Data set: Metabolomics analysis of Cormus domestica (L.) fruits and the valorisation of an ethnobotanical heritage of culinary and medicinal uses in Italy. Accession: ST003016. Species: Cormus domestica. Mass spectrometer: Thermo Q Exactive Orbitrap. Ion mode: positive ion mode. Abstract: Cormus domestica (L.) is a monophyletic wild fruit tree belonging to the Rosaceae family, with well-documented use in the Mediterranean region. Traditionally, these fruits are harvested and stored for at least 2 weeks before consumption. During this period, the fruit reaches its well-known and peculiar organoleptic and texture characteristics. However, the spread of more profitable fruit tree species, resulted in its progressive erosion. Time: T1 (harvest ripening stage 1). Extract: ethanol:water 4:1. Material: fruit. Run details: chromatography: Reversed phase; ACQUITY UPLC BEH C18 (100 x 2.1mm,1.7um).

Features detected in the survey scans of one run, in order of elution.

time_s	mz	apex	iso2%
30	280.102	2.3e6	-
30	260.196	2.3e6	-
30	173.044	2.1e6	-
30	310.149	1.8e6	-
30	204.123	1.8e6	-
30	166.086	1.7e6	-
30	242.990	1.7e6	-
30	409.181	1.6e6	-
30	178.107	1.6e6	-
30	89.071	1.5e6	-
30	265.121	1.5e6	-
30	441.123	1.3e6	-
30	104.042	1.2e6	-
30	234.108	1.2e6	-
30	250.128	1.1e6	-
30	246.097	1.1e6	-
30	306.118	1.1e6	-
30	243.026	1.1e6	-
30	263.123	1.1e6	-
31	256.129	6.0e6	-
31	173.092	4.5e6	-
31	290.123	4.4e6	-
31	216.086	4.1e6	-
31	172.096	3.8e6	-
31	217.118	3.6e6	-
31	223.081	3.6e6	-
31	220.117	3.4e6	-
31	178.122	2.8e6	-
31	153.075	2.8e6	-
31	135.065	2.7e6	-
31	220.081	2.7e6	-
31	238.037	2.5e6	-
31	290.134	2.2e6	-
31	308.134	2.1e6	-
31	191.055	2.1e6	-
31	139.050	2.1e6	-
31	263.087	2.1e6	-
31	264.071	1.9e6	-
31	208.118	1.9e6	-
31	215.139	1.6e6	-
31	381.186	1.5e6	-
31	337.111	1.4e6	-
31	197.102	1.3e6	-
31	230.113	1.3e6	-
31	227.102	1.2e6	-
31	197.092	1.2e6	-
31	275.123	1.1e6	-
31	324.128	1.1e6	-
31	91.039	9.8e6	-
31	82.065	8.3e6	-
31	73.028	7.8e6	-
31	222.097	7.2e6	-
31	247.128	6.2e6	-
31	175.107	5.6e6	-
31	186.076	5.1e6	-
31	151.039	4.7e6	-
31	157.013	4.2e6	-
31	246.144	3.9e6	-
31	281.063	3.8e6	-
31	504.192	3.7e6	-
31	233.113	3.6e6	-
31	71.049	3.4e6	-
31	231.097	3.0e6	-
31	153.054	3.0e6	-
31	225.075	3.0e6	-
31	178.071	2.8e6	-
31	173.055	2.7e6	-
31	168.088	2.6e6	-
31	143.070	2.1e6	-
31	168.065	2.1e6	-
31	215.102	2.0e6	-
31	75.044	2.0e6	-
31	116.042	2.0e6	-
31	351.176	1.7e6	-
31	243.049	1.6e6	-
31	179.070	1.6e6	-
31	249.071	1.5e6	-
31	350.144	1.5e6	-
31	195.005	1.5e6	-
31	343.123	1.0e6	-
31	149.080	9.9e5	-
31	303.107	9.8e5	-
31	347.094	9.1e6	-
31	175.060	8.1e6	-
31	509.147	6.8e6	-
31	113.059	6.8e6	-
31	101.059	6.5e6	-
31	177.075	6.4e6	-
31	527.157	5.5e6	-
31	284.098	5.2e6	-
31	189.123	5.2e6	-
31	245.076	4.0e6	-
31	387.147	3.8e6	-
31	262.128	3.6e6	-
31	123.044	3.2e6	-
31	173.081	2.4e6	-
31	138.091	2.3e6	-
31	84.081	2.3e6	-
31	195.065	2.1e6	-
31	192.123	2.1e6	-
